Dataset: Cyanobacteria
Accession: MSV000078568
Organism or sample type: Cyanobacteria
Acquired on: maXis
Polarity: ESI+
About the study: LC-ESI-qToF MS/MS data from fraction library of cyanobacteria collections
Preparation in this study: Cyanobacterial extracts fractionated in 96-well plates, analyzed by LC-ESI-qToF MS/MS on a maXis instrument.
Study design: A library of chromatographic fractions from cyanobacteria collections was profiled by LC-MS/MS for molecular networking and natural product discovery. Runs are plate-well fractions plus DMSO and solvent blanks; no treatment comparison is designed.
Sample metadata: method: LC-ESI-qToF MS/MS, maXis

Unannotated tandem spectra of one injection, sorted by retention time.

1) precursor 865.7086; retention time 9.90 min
174.061 (Intensität 85)
218.070 (Intensität 91)
253.213 (Intensität 78)
257.199 (Intensität 76)
288.941 (Intensität 89)
347.192 (Intensität 83)
431.911 (Intensität 81)
454.156 (Intensität 80)
480.377 (Intensität 87)
498.912 (Intensität 78)
510.417 (Intensität 98)
518.418 (Intensität 80)
558.478 (Intensität 100)
730.232 (Intensität 83)

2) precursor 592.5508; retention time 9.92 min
284.293 (Intensität 73)
438.390 (Intensität 76)
518.420 (Intensität 86)
519.420 (Intensität 42)
519.456 (Intensität 38)
524.826 (Intensität 31)
542.497 (Intensität 73)
543.489 (Intensität 37)
558.483 (Intensität 41)
560.501 (Intensität 88)
561.506 (Intensität 42)
576.500 (Intensität 52)
590.396 (Intensität 32)
590.472 (Intensität 100)

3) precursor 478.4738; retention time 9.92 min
116.108 (Intensität 46)
135.118 (Intensität 49)
185.893 (Intensität 45)
270.318 (Intensität 45)
343.134 (Intensität 48)
358.306 (Intensität 48)
444.293 (Intensität 48)
455.341 (Intensität 71)
462.341 (Intensität 44)
475.329 (Intensität 55)
475.371 (Intensität 100)
475.475 (Intensität 47)
476.329 (Intensität 57)
476.372 (Intensität 67)

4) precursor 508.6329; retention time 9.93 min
135.077 (Intensität 16)
158.961 (Intensität 16)
164.120 (Intensität 15)
282.303 (Intensität 17)
304.899 (Intensität 16)
321.233 (Intensität 19)
413.258 (Intensität 20)
444.880 (Intensität 16)
474.309 (Intensität 21)
479.284 (Intensität 16)
479.502 (Intensität 16)
505.419 (Intensität 100)
506.380 (Intensität 17)
506.423 (Intensität 63)

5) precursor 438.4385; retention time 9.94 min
110.103 (Intensität 33)
243.000 (Intensität 38)
249.259 (Intensität 34)
266.282 (Intensität 53)
267.293 (Intensität 36)
284.292 (Intensität 100)
285.298 (Intensität 36)
305.334 (Intensität 43)
371.164 (Intensität 53)
373.199 (Intensität 36)
392.965 (Intensität 39)
420.381 (Intensität 45)
436.332 (Intensität 34)
436.488 (Intensität 37)

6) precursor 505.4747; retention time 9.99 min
99.044 (Intensität 66)
181.045 (Intensität 61)
181.128 (Intensität 71)
192.097 (Intensität 68)
250.139 (Intensität 62)
270.311 (Intensität 92)
288.934 (Intensität 62)
357.290 (Intensität 60)
366.686 (Intensität 62)
444.503 (Intensität 62)
461.398 (Intensität 88)
462.339 (Intensität 60)
491.033 (Intensität 61)
503.367 (Intensität 100)

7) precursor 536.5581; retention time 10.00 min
147.118 (Intensität 23)
266.284 (Intensität 27)
284.294 (Intensität 79)
285.296 (Intensität 29)
302.303 (Intensität 20)
482.377 (Intensität 18)
496.306 (Intensität 37)
500.479 (Intensität 20)
504.341 (Intensität 24)
516.477 (Intensität 29)
518.493 (Intensität 100)
519.493 (Intensität 56)
520.495 (Intensität 23)
534.596 (Intensität 18)

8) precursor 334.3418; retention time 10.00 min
135.003 (Intensität 67)
137.127 (Intensität 74)
147.111 (Intensität 76)
244.081 (Intensität 70)
272.889 (Intensität 82)
302.206 (Intensität 100)
332.297 (Intensität 82)

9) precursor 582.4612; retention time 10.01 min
135.985 (Intensität 70)
188.034 (Intensität 72)
208.226 (Intensität 95)
237.216 (Intensität 73)
308.894 (Intensität 75)
332.304 (Intensität 80)
424.378 (Intensität 75)
447.916 (Intensität 78)
466.400 (Intensität 82)
565.436 (Intensität 87)
566.502 (Intensität 100)
567.508 (Intensität 98)
579.490 (Intensität 72)
580.539 (Intensität 77)

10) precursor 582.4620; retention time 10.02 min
95.096 (Intensität 28)
236.239 (Intensität 43)
283.333 (Intensität 31)
284.293 (Intensität 66)
310.164 (Intensität 26)
331.220 (Intensität 27)
343.192 (Intensität 29)
461.210 (Intensität 31)
556.096 (Intensität 33)
566.512 (Intensität 100)
567.509 (Intensität 67)
578.870 (Intensität 26)
579.513 (Intensität 29)
580.414 (Intensität 27)

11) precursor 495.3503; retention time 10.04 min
94.064 (Intensität 19)
149.133 (Intensität 18)
158.961 (Intensität 28)
226.950 (Intensität 57)
294.939 (Intensität 19)
360.325 (Intensität 100)
361.329 (Intensität 23)
439.375 (Intensität 25)
440.384 (Intensität 23)
457.368 (Intensität 19)
478.443 (Intensität 19)
489.288 (Intensität 20)
493.227 (Intensität 32)
493.428 (Intensität 34)

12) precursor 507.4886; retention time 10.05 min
172.080 (Intensität 6)
270.317 (Intensität 6)
280.184 (Intensität 8)
343.207 (Intensität 7)
351.808 (Intensität 8)
360.343 (Intensität 6)
390.964 (Intensität 6)
421.345 (Intensität 8)
461.406 (Intensität 6)
466.455 (Intensität 7)
492.581 (Intensität 8)
497.984 (Intensität 6)
505.377 (Intensität 6)
505.419 (Intensität 100)

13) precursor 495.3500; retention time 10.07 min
135.118 (Intensität 26)
158.114 (Intensität 27)
158.963 (Intensität 58)
205.256 (Intensität 37)
226.954 (Intensität 44)
336.328 (Intensität 33)
360.323 (Intensität 100)
382.835 (Intensität 26)
396.253 (Intensität 26)
424.906 (Intensität 28)
433.753 (Intensität 26)
439.373 (Intensität 56)
493.379 (Intensität 30)
493.544 (Intensität 26)

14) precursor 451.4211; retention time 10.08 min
139.114 (Intensität 70)
149.133 (Intensität 75)
226.956 (Intensität 66)
274.237 (Intensität 82)
321.313 (Intensität 82)
338.339 (Intensität 77)
352.111 (Intensität 79)
371.179 (Intensität 95)
403.193 (Intensität 100)
413.261 (Intensität 91)
414.278 (Intensität 84)
444.930 (Intensität 64)
449.389 (Intensität 64)

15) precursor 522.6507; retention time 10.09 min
167.138 (Intensität 26)
168.197 (Intensität 29)
198.155 (Intensität 25)
254.147 (Intensität 25)
265.808 (Intensität 30)
266.243 (Intensität 26)
270.314 (Intensität 57)
357.310 (Intensität 100)
451.375 (Intensität 64)
475.925 (Intensität 25)
487.678 (Intensität 29)
520.326 (Intensität 27)
520.399 (Intensität 30)
520.578 (Intensität 49)

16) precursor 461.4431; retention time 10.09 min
122.058 (Intensität 48)
124.085 (Intensität 11)
226.952 (Intensität 15)
293.231 (Intensität 16)
310.202 (Intensität 13)
318.915 (Intensität 13)
319.295 (Intensität 13)
322.214 (Intensität 16)
360.323 (Intensität 100)
376.290 (Intensität 31)
377.361 (Intensität 11)
393.303 (Intensität 12)
394.299 (Intensität 27)
395.303 (Intensität 12)

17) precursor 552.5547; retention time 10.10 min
266.282 (Intensität 7)
284.296 (Intensität 12)
420.382 (Intensität 11)
421.386 (Intensität 10)
424.374 (Intensität 6)
438.394 (Intensität 100)
439.397 (Intensität 31)
440.400 (Intensität 6)
516.468 (Intensität 7)
534.489 (Intensität 12)
535.492 (Intensität 6)
536.427 (Intensität 12)
537.428 (Intensität 7)
550.622 (Intensität 10)

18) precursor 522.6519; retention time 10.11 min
184.886 (Intensität 76)
232.131 (Intensität 42)
270.312 (Intensität 100)
293.207 (Intensität 45)
329.162 (Intensität 51)
357.309 (Intensität 84)
376.913 (Intensität 44)
397.243 (Intensität 47)
399.754 (Intensität 41)
422.444 (Intensität 45)
430.762 (Intensität 42)
451.370 (Intensität 52)
455.989 (Intensität 45)
458.048 (Intensität 46)

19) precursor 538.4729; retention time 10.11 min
200.154 (Intensität 23)
238.166 (Intensität 26)
266.282 (Intensität 39)
274.267 (Intensität 22)
284.293 (Intensität 30)
336.804 (Intensität 23)
492.748 (Intensität 23)
495.294 (Intensität 88)
496.306 (Intensität 52)
498.302 (Intensität 38)
518.488 (Intensität 90)
519.494 (Intensität 27)
536.504 (Intensität 100)
536.572 (Intensität 92)

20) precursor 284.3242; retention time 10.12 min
55.071 (Intensität 80)
147.038 (Intensität 100)
154.848 (Intensität 65)
159.096 (Intensität 78)
162.883 (Intensität 65)
168.804 (Intensität 80)
181.988 (Intensität 69)
196.936 (Intensität 81)
198.186 (Intensität 98)
208.208 (Intensität 74)
215.264 (Intensität 85)
247.289 (Intensität 98)
268.302 (Intensität 91)
282.229 (Intensität 80)

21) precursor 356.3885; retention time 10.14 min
111.080 (Intensität 21)
114.094 (Intensität 36)
139.114 (Intensität 25)
243.269 (Intensität 24)
246.104 (Intensität 22)
277.177 (Intensität 23)
279.192 (Intensität 21)
288.921 (Intensität 21)
303.307 (Intensität 28)
304.307 (Intensität 22)
321.314 (Intensität 25)
338.342 (Intensität 100)
338.384 (Intensität 23)
339.346 (Intensität 53)

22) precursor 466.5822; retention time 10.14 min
207.010 (Intensität 73)
242.290 (Intensität 58)
291.109 (Intensität 46)
305.138 (Intensität 46)
332.832 (Intensität 49)
389.234 (Intensität 48)
400.267 (Intensität 47)
400.832 (Intensität 52)
423.295 (Intensität 49)
426.333 (Intensität 49)
451.370 (Intensität 51)
456.223 (Intensität 53)
463.407 (Intensität 100)
464.416 (Intensität 94)

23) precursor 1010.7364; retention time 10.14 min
642.276 (Intensität 4)
673.299 (Intensität 100)
674.300 (Intensität 50)
675.305 (Intensität 12)
676.304 (Intensität 4)

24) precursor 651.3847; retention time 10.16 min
312.325 (Intensität 14)
338.341 (Intensität 11)
459.213 (Intensität 9)
503.239 (Intensität 9)
504.247 (Intensität 11)
549.279 (Intensität 14)
559.270 (Intensität 100)
560.274 (Intensität 38)
561.273 (Intensität 10)
577.280 (Intensität 13)
587.263 (Intensität 24)
588.266 (Intensität 16)
619.293 (Intensität 33)
620.289 (Intensität 13)

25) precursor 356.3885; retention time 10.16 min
111.113 (Intensität 22)
128.106 (Intensität 22)
149.132 (Intensität 24)
149.152 (Intensität 22)
163.148 (Intensität 38)
226.219 (Intensität 31)
226.261 (Intensität 33)
282.276 (Intensität 24)
283.176 (Intensität 25)
288.920 (Intensität 22)
295.190 (Intensität 26)
303.304 (Intensität 32)
338.341 (Intensität 100)
339.342 (Intensität 35)

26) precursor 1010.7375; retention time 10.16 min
673.300 (Intensität 100)
674.301 (Intensität 54)
675.304 (Intensität 12)

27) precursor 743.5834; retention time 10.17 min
147.108 (Intensität 63)
226.950 (Intensität 100)
249.041 (Intensität 59)
251.102 (Intensität 56)
301.172 (Intensität 68)
330.745 (Intensität 71)
336.925 (Intensität 81)
363.142 (Intensität 58)
437.199 (Intensität 56)
508.800 (Intensität 60)
559.587 (Intensität 59)
627.382 (Intensität 60)
703.441 (Intensität 58)
743.587 (Intensität 87)

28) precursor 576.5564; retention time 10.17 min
266.282 (Intensität 9)
284.291 (Intensität 17)
302.309 (Intensität 11)
306.886 (Intensität 10)
360.322 (Intensität 10)
476.413 (Intensität 20)
477.415 (Intensität 18)
540.473 (Intensität 10)
541.475 (Intensität 11)
558.490 (Intensität 24)
559.489 (Intensität 13)
573.402 (Intensität 11)
574.402 (Intensität 12)
574.480 (Intensität 100)

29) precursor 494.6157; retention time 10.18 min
128.037 (Intensität 32)
148.124 (Intensität 33)
158.965 (Intensität 60)
226.955 (Intensität 91)
270.311 (Intensität 34)
297.057 (Intensität 31)
310.834 (Intensität 33)
360.325 (Intensität 100)
362.942 (Intensität 35)
366.297 (Intensität 59)
429.331 (Intensität 31)
490.059 (Intensität 31)
492.400 (Intensität 45)
492.549 (Intensität 63)

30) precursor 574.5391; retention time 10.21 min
109.100 (Intensität 38)
158.965 (Intensität 35)
161.141 (Intensität 34)
235.130 (Intensität 84)
266.285 (Intensität 40)
284.294 (Intensität 100)
400.359 (Intensität 40)
478.427 (Intensität 42)
501.529 (Intensität 35)
519.495 (Intensität 60)
542.503 (Intensität 73)
558.490 (Intensität 60)
572.405 (Intensität 37)
572.464 (Intensität 53)
